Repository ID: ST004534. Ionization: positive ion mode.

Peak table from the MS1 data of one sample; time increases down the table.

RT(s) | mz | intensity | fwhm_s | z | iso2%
40 | 480.549 | 1.9e4 | 9 | - | -
40 | 477.355 | 1.8e4 | 9 | - | -
40 | 465.431 | 1.8e4 | 9 | - | -
40 | 473.198 | 1.8e4 | 9 | - | -
40 | 478.938 | 1.7e4 | 9 | - | -
40 | 456.627 | 1.5e4 | 9 | - | -
40 | 486.308 | 1.4e4 | 9 | - | -
40 | 467.800 | 1.4e4 | 9 | - | -
40 | 464.953 | 1.2e4 | 9 | - | -
40 | 464.131 | 1.1e4 | 9 | - | -
40 | 492.917 | 1.1e4 | 9 | - | -
40 | 471.107 | 1.1e4 | 9 | - | -
40 | 477.212 | 9.7e3 | 9 | - | -
40 | 466.427 | 9.1e3 | 9 | - | -
40 | 474.178 | 8.3e3 | 9 | - | -
40 | 458.821 | 7.5e3 | 4 | - | -
41 | 467.947 | 1.1e5 | 9 | - | -
41 | 478.381 | 8.9e4 | 9 | 1 | -
41 | 474.871 | 8.8e4 | 9 | - | -
41 | 461.271 | 7.4e4 | 9 | - | -
41 | 479.351 | 6.9e4 | 9 | 1 | -
41 | 495.569 | 6.3e4 | 9 | 3 | -
41 | 463.319 | 6.3e4 | 9 | - | -
41 | 459.323 | 6.2e4 | 9 | - | -
41 | 477.232 | 5.5e4 | 9 | - | -
41 | 495.941 | 5.3e4 | 9 | 1 | -
41 | 458.275 | 5.2e4 | 9 | - | -
41 | 471.308 | 5.1e4 | 9 | - | -
41 | 466.351 | 4.6e4 | 9 | - | -
41 | 486.658 | 4.0e4 | 9 | - | -
41 | 467.350 | 3.2e4 | 9 | - | -
41 | 460.311 | 3.0e4 | 9 | 3 | -
41 | 482.427 | 2.8e4 | 9 | - | -
41 | 462.357 | 2.6e4 | 9 | - | -
41 | 464.205 | 2.5e4 | 9 | - | -
41 | 465.336 | 2.2e4 | 9 | - | -
41 | 459.219 | 2.0e4 | 9 | - | -
41 | 463.413 | 1.9e4 | 9 | 1 | -
41 | 497.342 | 1.8e4 | 9 | - | -
41 | 476.452 | 1.8e4 | 9 | - | -
41 | 452.519 | 1.6e4 | 9 | - | -
41 | 496.900 | 1.6e4 | 7 | - | -
41 | 460.290 | 1.6e4 | 9 | 3 | -
41 | 450.432 | 1.5e4 | 9 | - | -
41 | 490.390 | 1.3e4 | 9 | - | -
41 | 459.455 | 1.2e4 | 9 | - | -
41 | 492.236 | 1.2e4 | 9 | - | -
41 | 482.348 | 1.1e4 | 9 | - | -
41 | 493.279 | 1.0e4 | 9 | - | -
41 | 457.987 | 9.9e3 | 9 | - | -
41 | 493.206 | 9.2e3 | 9 | - | -
41 | 459.138 | 9.0e3 | 6 | - | -
41 | 471.330 | 7.0e4 | 9 | - | -
41 | 452.483 | 5.2e4 | 9 | 1 | -
41 | 492.404 | 4.8e4 | 9 | - | -
41 | 473.270 | 4.6e4 | 9 | - | -
41 | 488.111 | 4.1e4 | 9 | 1 | -
41 | 481.517 | 3.8e4 | 9 | - | -
41 | 496.269 | 3.6e4 | 9 | 1 | -
41 | 474.327 | 3.6e4 | 9 | - | -
41 | 462.211 | 2.8e4 | 9 | - | -
41 | 463.015 | 2.8e4 | 9 | - | -
41 | 491.859 | 2.6e4 | 9 | - | -
41 | 468.476 | 2.6e4 | 9 | - | -
41 | 464.355 | 2.6e4 | 9 | - | -
41 | 494.531 | 2.5e4 | 9 | - | -
41 | 456.420 | 2.5e4 | 9 | - | -
41 | 486.750 | 2.3e4 | 9 | 2 | -
41 | 494.646 | 2.2e4 | 9 | - | -
41 | 489.526 | 2.2e4 | 9 | - | -
41 | 463.338 | 2.2e4 | 8 | - | -
41 | 487.413 | 2.1e4 | 9 | - | -
41 | 481.868 | 1.9e4 | 9 | - | -
41 | 491.282 | 1.8e4 | 9 | - | -
41 | 472.876 | 1.6e4 | 9 | - | -
41 | 463.396 | 1.6e4 | 9 | - | -
41 | 453.281 | 1.5e4 | 9 | - | -
41 | 466.315 | 1.5e4 | 9 | - | -
41 | 450.291 | 1.4e4 | 9 | - | -
41 | 496.979 | 1.4e4 | 9 | - | -
41 | 493.461 | 1.4e4 | 9 | - | -
41 | 470.367 | 1.3e4 | 9 | - | -
41 | 453.058 | 1.3e4 | 9 | - | -
41 | 471.069 | 1.2e4 | 9 | - | -
41 | 495.236 | 1.0e4 | 9 | - | -
41 | 451.414 | 9.9e3 | 9 | - | -
41 | 450.323 | 9.7e3 | 9 | - | -
41 | 471.182 | 9.5e3 | 9 | - | -
41 | 450.979 | 9.4e3 | 9 | - | -
41 | 472.419 | 8.9e3 | 9 | - | -
41 | 465.128 | 8.8e3 | 3 | - | -
41 | 476.768 | 8.4e3 | 9 | - | -
41 | 470.493 | 7.0e3 | 9 | - | -
43 | 509.337 | 1.1e5 | 9 | - | -
43 | 502.607 | 1.1e5 | 9 | - | -
43 | 537.166 | 1.1e5 | 9 | - | -
43 | 527.334 | 1.0e5 | 9 | - | -
43 | 521.978 | 8.4e4 | 9 | - | -
43 | 540.391 | 7.9e4 | 9 | - | -
43 | 513.336 | 7.7e4 | 9 | - | -
